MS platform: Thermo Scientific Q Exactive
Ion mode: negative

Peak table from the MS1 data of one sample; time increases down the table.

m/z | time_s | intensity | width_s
215.838 | 932 | 1.2e5 | 17
132.982 | 932 | 3.8e4 | 6
235.954 | 932 | 3.5e5 | 5
74.024 | 932 | 1.9e5 | 27
191.056 | 932 | 9.1e4 | 22
217.836 | 932 | 5.4e4 | 15
189.040 | 932 | 4.0e4 | 23
278.000 | 932 | 3.9e4 | 12
293.176 | 933 | 2.0e5 | 2
158.082 | 933 | 1.2e5 | 3
224.166 | 933 | 1.1e5 | 2
271.228 | 933 | 9.0e4 | 4
164.072 | 933 | 8.9e4 | 12
98.972 | 933 | 8.8e4 | 5
172.098 | 933 | 7.5e4 | 2
243.124 | 933 | 7.5e4 | 15
124.040 | 933 | 7.4e4 | 14
131.091 | 933 | 6.7e4 | 20
255.197 | 933 | 6.6e4 | 3
298.931 | 933 | 6.6e4 | 17
187.134 | 933 | 6.0e4 | 2
130.059 | 933 | 5.2e4 | 12
201.113 | 933 | 5.1e4 | 20
201.150 | 933 | 4.9e4 | 7
221.155 | 933 | 4.2e4 | 3
122.061 | 933 | 4.0e4 | 28
121.072 | 933 | 3.9e4 | 29
213.113 | 933 | 3.8e4 | 9
257.139 | 933 | 3.8e4 | 12
141.030 | 933 | 3.6e4 | 12
219.051 | 933 | 3.4e4 | 10
217.108 | 933 | 3.3e4 | 8
305.161 | 933 | 3.3e4 | 18
155.108 | 933 | 3.3e4 | 12
239.129 | 933 | 3.1e4 | 11
130.061 | 933 | 3.1e5 | 4
117.929 | 933 | 1.6e5 | 5
165.078 | 933 | 1.2e5 | 4
99.047 | 933 | 8.7e4 | 4
88.040 | 933 | 7.1e4 | 23
179.056 | 933 | 7.1e4 | 12
151.051 | 933 | 6.0e4 | 9
129.077 | 933 | 5.2e4 | 6
352.213 | 933 | 4.9e4 | 6
110.036 | 933 | 4.7e4 | 22
139.051 | 933 | 3.6e4 | 20
137.083 | 933 | 3.6e4 | 4
92.025 | 933 | 3.4e4 | 10
135.895 | 933 | 3.3e4 | 4
157.108 | 933 | 3.2e4 | 6
134.895 | 934 | 2.5e5 | 5
272.883 | 934 | 2.4e5 | 5
99.926 | 934 | 1.9e5 | 7
158.939 | 934 | 1.9e5 | 25
96.976 | 934 | 1.8e5 | 13
143.916 | 934 | 1.1e5 | 7
163.025 | 934 | 1.0e5 | 10
336.887 | 934 | 8.7e4 | 9
173.009 | 934 | 7.7e4 | 15
114.934 | 934 | 7.0e4 | 5
145.098 | 934 | 6.1e4 | 7
115.004 | 934 | 5.9e4 | 23
254.959 | 934 | 5.0e4 | 7
161.914 | 934 | 4.0e4 | 6
273.883 | 934 | 4.0e4 | 5
505.988 | 934 | 3.4e4 | 17
127.051 | 934 | 3.4e4 | 8
456.846 | 934 | 3.1e4 | 6
118.927 | 934 | 3.1e4 | 6
216.928 | 935 | 3.1e5 | 11
197.895 | 935 | 1.4e5 | 5
194.030 | 935 | 1.1e5 | 10
198.918 | 935 | 8.8e4 | 10
136.892 | 935 | 8.4e4 | 5
133.051 | 935 | 8.4e4 | 24
80.963 | 935 | 5.8e4 | 10
177.040 | 935 | 5.4e4 | 20
434.864 | 935 | 4.2e4 | 6
198.893 | 935 | 4.1e4 | 2
175.025 | 935 | 3.8e4 | 20
115.921 | 935 | 3.8e4 | 5
159.965 | 935 | 1.7e5 | 19
274.872 | 935 | 1.6e5 | 5
314.905 | 935 | 1.3e5 | 8
140.963 | 935 | 1.2e5 | 4
178.884 | 935 | 7.1e4 | 4
412.882 | 935 | 6.8e4 | 6
174.937 | 935 | 4.4e4 | 10
292.923 | 936 | 1.2e5 | 5
314.880 | 936 | 9.5e4 | 7
236.903 | 936 | 9.1e4 | 9
312.891 | 936 | 5.5e4 | 11
205.035 | 936 | 5.3e4 | 20
334.880 | 936 | 4.1e4 | 6
242.080 | 936 | 6.8e4 | 5
158.925 | 936 | 4.6e4 | 8
272.924 | 936 | 3.3e4 | 9
356.862 | 936 | 3.2e4 | 10
255.913 | 936 | 3.2e4 | 5
117.075 | 937 | 3.4e4 | 17
140.964 | 938 | 1.1e5 | 12
168.043 | 938 | 4.0e4 | 6
78.937 | 938 | 6.8e4 | 12
190.935 | 938 | 6.0e4 | 15
78.981 | 939 | 6.1e4 | 17
96.939 | 939 | 2.0e5 | 7
280.910 | 939 | 4.3e4 | 35
358.887 | 940 | 3.7e4 | 12
191.106 | 940 | 3.3e4 | 10
97.000 | 941 | 1.7e5 | 9
236.988 | 941 | 3.7e4 | 91
141.071 | 941 | 1.0e5 | 9
140.963 | 943 | 6.6e4 | 4
102.056 | 944 | 1.1e5 | 19
156.999 | 944 | 1.9e5 | 13
179.038 | 946 | 3.3e5 | 116
98.025 | 946 | 3.2e5 | 2
389.291 | 946 | 3.1e5 | 102
117.056 | 946 | 2.8e5 | 2
124.052 | 946 | 1.8e5 | 4
116.035 | 946 | 1.8e5 | 2
95.025 | 946 | 1.6e5 | 6
183.103 | 946 | 1.5e5 | 3
105.017 | 946 | 1.5e5 | 2
92.975 | 946 | 1.3e5 | 5
185.118 | 946 | 1.2e5 | 2
130.051 | 946 | 1.1e5 | 2
92.034 | 946 | 1.1e5 | 4
120.988 | 946 | 9.7e4 | 4
136.040 | 946 | 9.3e4 | 7
145.087 | 946 | 9.3e4 | 2
150.056 | 946 | 8.8e4 | 5
125.036 | 946 | 8.7e4 | 2
151.061 | 946 | 8.4e4 | 4
118.051 | 946 | 8.0e4 | 2
121.073 | 946 | 7.9e4 | 4
109.030 | 946 | 7.8e4 | 2
137.061 | 946 | 7.8e4 | 2
104.021 | 946 | 7.7e4 | 2
144.045 | 946 | 6.8e4 | 6
346.260 | 946 | 6.8e4 | 8
144.067 | 946 | 6.7e4 | 2
199.134 | 946 | 6.5e4 | 4
173.118 | 946 | 6.4e4 | 3
158.082 | 946 | 6.1e4 | 4
271.228 | 946 | 6.0e4 | 2
110.025 | 946 | 5.9e4 | 7
138.067 | 946 | 5.6e4 | 2
148.063 | 946 | 5.6e4 | 2
165.040 | 946 | 5.5e4 | 7
219.087 | 946 | 5.4e4 | 2
193.108 | 946 | 5.4e4 | 10
132.057 | 946 | 5.3e4 | 4
118.030 | 946 | 5.3e4 | 15
105.038 | 946 | 5.2e4 | 5
165.067 | 946 | 5.0e4 | 6
191.113 | 946 | 4.5e4 | 4
125.055 | 946 | 4.3e4 | 5
140.977 | 946 | 4.1e4 | 23
187.134 | 946 | 3.8e4 | 6
196.073 | 946 | 3.6e4 | 7
172.098 | 946 | 3.6e4 | 12
138.056 | 946 | 3.5e4 | 4
171.087 | 946 | 3.5e4 | 6
255.197 | 946 | 3.4e4 | 5
199.009 | 946 | 3.4e4 | 3
107.036 | 946 | 3.2e4 | 8
239.129 | 946 | 3.2e4 | 5
137.036 | 946 | 8.4e4 | 8
127.015 | 946 | 3.5e4 | 5
141.030 | 946 | 3.2e4 | 4
156.998 | 947 | 2.0e5 | 2
190.936 | 950 | 3.4e4 | 21
130.061 | 951 | 2.1e5 | 2
293.176 | 951 | 1.7e5 | 2
269.212 | 951 | 1.6e5 | 2
297.243 | 951 | 1.2e5 | 2
299.202 | 951 | 1.1e5 | 2
105.017 | 951 | 1.0e5 | 2
346.260 | 951 | 9.6e4 | 2
271.228 | 951 | 8.6e4 | 2
99.047 | 951 | 8.6e4 | 2
224.166 | 951 | 8.6e4 | 2
301.217 | 951 | 6.6e4 | 13
303.233 | 951 | 5.8e4 | 3
191.105 | 952 | 3.4e4 | 15
140.964 | 952 | 1.0e5 | 13
154.940 | 952 | 8.9e4 | 43
175.946 | 953 | 7.1e4 | 125
390.294 | 953 | 6.6e4 | 132
200.943 | 954 | 1.1e5 | 133
260.910 | 954 | 3.6e4 | 86
278.921 | 955 | 5.9e4 | 137
118.051 | 957 | 8.5e4 | 5
130.051 | 957 | 7.7e4 | 2
92.034 | 957 | 7.3e4 | 3
141.070 | 958 | 1.0e5 | 23
97.041 | 958 | 8.9e4 | 4
346.260 | 958 | 7.7e4 | 5
391.021 | 958 | 7.0e4 | 4
